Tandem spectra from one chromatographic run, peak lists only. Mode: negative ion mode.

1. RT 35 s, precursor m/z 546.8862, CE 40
[
59.0140  100
91.0502  15
132.9442  19
140.0849  18
234.9751  21
254.0272  17
328.9140  24
]

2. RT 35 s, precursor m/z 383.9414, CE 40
[
59.0141  100
177.9685  7
192.9661  5
193.9638  20
207.9790  21
235.9749  42
296.3166  5
302.2880  15
]

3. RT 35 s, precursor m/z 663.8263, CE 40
[
59.0141  58
174.9556  43
302.2805  58
302.3147  41
486.8644  78
487.8630  100
505.8755  45
617.4023  41
626.6144  36
]

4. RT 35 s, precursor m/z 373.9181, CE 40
[
59.0141  100
61.9886  29
169.9087  5
171.0250  6
193.9650  24
195.9625  5
235.9740  39
238.9716  6
259.8366  5
302.2757  9
331.9103  8
342.3219  5
]

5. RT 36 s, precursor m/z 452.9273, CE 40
[
54.0737  25
59.0140  100
149.1293  26
193.9633  43
259.9497  29
370.9219  44
]

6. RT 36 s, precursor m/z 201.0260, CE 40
[
59.0141  100
157.0358  6
158.8935  15
159.8947  14
201.0259  15
]

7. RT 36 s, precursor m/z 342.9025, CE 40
[
59.0140  85
106.9191  77
207.9553  75
302.2812  100
]

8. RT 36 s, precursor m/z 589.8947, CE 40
[
170.4179  47
302.2802  100
302.3148  58
]

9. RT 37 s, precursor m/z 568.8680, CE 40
[
113.9624  78
206.0608  79
369.2457  100
393.4618  94
477.9394  83
504.1397  98
]

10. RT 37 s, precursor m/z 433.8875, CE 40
[
56.9606  76
61.0244  76
119.9310  79
183.0614  83
302.2782  100
302.3123  92
]

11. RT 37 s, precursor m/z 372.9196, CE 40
[
59.0140  100
60.0172  6
61.9884  12
87.8616  4
102.0693  4
193.9632  11
194.9635  5
234.9760  6
235.9738  12
236.9732  26
330.9093  9
]

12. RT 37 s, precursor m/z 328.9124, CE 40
[
59.0141  41
120.8945  26
124.9858  26
193.1741  29
302.2932  62
310.7520  32
328.9129  100
]

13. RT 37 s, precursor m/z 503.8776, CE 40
[
52.6168  85
52.7331  87
99.5521  93
228.0680  98
253.8841  88
303.6571  91
409.1519  100
]

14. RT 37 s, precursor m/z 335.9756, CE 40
[
59.0139  80
201.0261  100
270.1451  39
]

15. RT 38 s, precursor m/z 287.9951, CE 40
[
59.0140  100
139.7439  11
157.6478  13
209.6742  12
]

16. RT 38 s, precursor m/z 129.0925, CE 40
[
50.9679  57
57.0299  47
60.3580  54
81.8156  56
99.8142  57
101.2442  55
129.0931  100
]

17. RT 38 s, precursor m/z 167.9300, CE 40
[
51.1051  39
58.9298  33
65.3794  34
91.0532  36
144.7507  38
167.9301  100
]

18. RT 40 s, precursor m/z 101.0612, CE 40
[
89.4007  1
101.0611  100
]

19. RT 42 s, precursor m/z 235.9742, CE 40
[
59.0140  100
191.9845  7
235.9742  5
]

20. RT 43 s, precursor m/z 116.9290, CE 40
[
99.9262  35
100.9263  2
116.9289  100
]

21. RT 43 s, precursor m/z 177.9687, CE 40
[
59.0140  100
90.9240  4
91.9319  3
]

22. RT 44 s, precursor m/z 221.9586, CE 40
[
59.0140  100
90.9241  9
172.9438  8
177.9688  48
]

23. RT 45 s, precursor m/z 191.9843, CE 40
[
59.0141  100
107.9269  6
]

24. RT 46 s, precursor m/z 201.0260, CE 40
[
59.0141  100
157.0364  5
158.8943  7
159.8945  5
201.0261  14
]

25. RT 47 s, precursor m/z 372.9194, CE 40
[
59.0141  100
60.9396  13
109.1173  12
174.9350  13
193.9638  22
236.9733  31
302.2916  19
]

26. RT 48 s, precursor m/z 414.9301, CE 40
[
57.8370  42
59.0140  100
69.2409  46
70.1300  39
77.8106  45
101.1424  37
112.9444  43
144.8099  37
]

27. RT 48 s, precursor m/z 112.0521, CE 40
[
51.4734  2
64.1826  2
107.1529  2
109.0868  2
112.0520  100
]

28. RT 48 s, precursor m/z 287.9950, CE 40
[
59.0141  100
93.0392  11
100.0550  12
194.9795  10
]

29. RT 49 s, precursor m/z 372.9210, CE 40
[
59.0141  100
92.9872  13
101.1401  14
234.9744  15
236.9753  30
297.7787  16
302.2780  21
342.1852  16
]

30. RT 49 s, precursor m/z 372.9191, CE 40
[
51.3405  12
59.0141  100
60.8921  12
68.3881  12
69.5977  15
78.3952  12
89.5014  13
100.8350  14
151.5750  13
236.9722  21
237.3064  15
]

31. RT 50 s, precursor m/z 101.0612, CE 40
[
57.0346  2
101.0611  100
]

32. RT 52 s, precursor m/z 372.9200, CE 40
[
59.0141  100
113.9631  12
148.8860  12
193.9643  14
217.0542  13
235.9728  13
236.9735  16
258.9227  15
]

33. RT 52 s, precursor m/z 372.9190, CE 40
[
59.0140  100
66.9327  10
193.9634  12
212.9960  13
236.9716  15
]

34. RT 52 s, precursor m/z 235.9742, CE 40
[
59.0140  100
191.9846  8
235.9742  5
]

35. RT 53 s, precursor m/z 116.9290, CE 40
[
99.9262  34
100.9263  2
116.9289  100
]

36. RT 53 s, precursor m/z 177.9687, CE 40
[
59.0141  100
90.9239  4
91.9317  3
]

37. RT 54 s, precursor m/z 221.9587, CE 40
[
54.3092  8
59.0141  100
77.3308  8
90.2148  10
94.1499  9
100.6813  9
141.6833  12
177.9682  51
191.3082  10
]

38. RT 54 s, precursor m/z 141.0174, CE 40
[
50.7324  9
59.0140  100
60.4145  9
64.4235  9
80.1115  9
88.9104  9
]

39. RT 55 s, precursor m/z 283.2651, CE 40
[
70.8155  1
265.2535  1
283.2651  100
]

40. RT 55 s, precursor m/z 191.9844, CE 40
[
59.0141  100
90.9236  3
107.9268  9
]

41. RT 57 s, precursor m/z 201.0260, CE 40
[
59.0140  100
157.0358  4
158.8943  5
159.0155  4
159.8947  3
201.0264  12
]

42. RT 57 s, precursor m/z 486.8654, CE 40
[
73.9864  77
150.1797  86
170.0413  93
232.8525  100
420.0333  100
]

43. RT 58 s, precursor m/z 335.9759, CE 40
[
79.2462  39
172.9495  41
201.0256  100
]

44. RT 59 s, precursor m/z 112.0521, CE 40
[
55.9438  2
56.6365  2
112.0520  100
]

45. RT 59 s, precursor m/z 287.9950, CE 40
[
59.0141  100
95.0961  11
193.9714  10
242.2984  14
]

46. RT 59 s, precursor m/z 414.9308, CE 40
[
58.8856  40
59.0140  100
76.6824  39
83.5709  57
92.3320  53
302.2989  65
349.1883  45
]

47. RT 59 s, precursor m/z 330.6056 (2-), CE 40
[
52.6398  33
55.8195  26
83.5526  25
128.0358  100
153.5686  37
161.6314  34
166.1230  29
256.6373  30
442.1163  28
]

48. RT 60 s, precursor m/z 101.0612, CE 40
[
99.9262  8
100.9264  7
100.9336  2
101.0612  100
]

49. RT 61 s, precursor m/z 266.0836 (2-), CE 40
[
58.3958  24
62.4050  28
94.2181  25
103.4978  24
128.0362  100
148.9754  27
161.6299  26
220.0302  24
302.7272  29
359.7988  26
378.2112  28
517.8093  29
]

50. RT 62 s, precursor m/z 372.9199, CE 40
[
59.0141  100
216.0287  12
236.9725  13
302.2996  20
354.2662  12
]

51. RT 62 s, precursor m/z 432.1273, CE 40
[
115.1309  50
119.9691  45
128.0363  100
387.3730  49
]

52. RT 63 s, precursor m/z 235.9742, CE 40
[
59.0140  100
191.9845  7
235.9739  4
]

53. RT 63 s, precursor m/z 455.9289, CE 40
[
78.9591  45
98.9011  28
144.0439  29
160.9551  28
217.8596  88
233.8545  39
275.8644  100
293.8755  82
302.2906  51
]

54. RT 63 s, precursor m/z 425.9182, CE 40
[
78.9594  64
96.9697  26
217.8596  88
233.8547  75
251.8683  26
275.8662  100
293.8765  79
385.8982  22
]

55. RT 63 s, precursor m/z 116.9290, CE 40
[
99.9262  34
100.9263  1
116.9289  100
]

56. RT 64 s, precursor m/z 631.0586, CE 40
[
128.0364  11
141.8967  14
155.9765  11
166.1053  13
224.7689  15
484.9017  13
595.0341  100
]

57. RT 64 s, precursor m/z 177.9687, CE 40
[
59.0141  100
90.9238  5
91.9318  3
151.9535  3
]

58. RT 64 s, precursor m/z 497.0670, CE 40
[
58.0685  32
74.0253  47
79.9347  34
87.8639  39
128.0358  43
143.0474  87
148.0078  43
182.1155  39
224.7451  34
272.0895  90
302.2846  63
304.0612  100
447.3911  38
482.8180  44
]

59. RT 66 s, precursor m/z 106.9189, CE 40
[
89.9260  100
90.9240  14
106.9188  15
]

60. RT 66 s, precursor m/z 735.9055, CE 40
[
78.9594  38
170.0724  37
233.8528  46
275.8658  100
475.8732  90
703.8669  48
720.7764  47
]

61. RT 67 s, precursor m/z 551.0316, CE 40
[
90.9341  100
106.9290  59
299.0298  83
449.4043  49
]

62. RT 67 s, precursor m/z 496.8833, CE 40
[
63.9990  52
78.9593  58
128.0359  89
253.8118  76
272.0914  100
277.1329  64
304.0620  96
377.1511  51
392.8726  77
]

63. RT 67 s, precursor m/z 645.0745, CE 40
[
78.9598  33
251.9010  30
259.8772  29
302.2943  100
373.4294  30
509.2010  30
595.0368  58
]

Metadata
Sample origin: Mus musculus
Mass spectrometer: Thermo Q Exactive HF hybrid Orbitrap
Material: anterior cingulate cortex
Genotype: Shank3b knockout
Sample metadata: treatment: KO; sample source: Anterior Cingulate Cortex; chromatography: Reversed phase; Thermo Hypersil GOLD aQ (100 x 2.1mm,1.9um)
Title: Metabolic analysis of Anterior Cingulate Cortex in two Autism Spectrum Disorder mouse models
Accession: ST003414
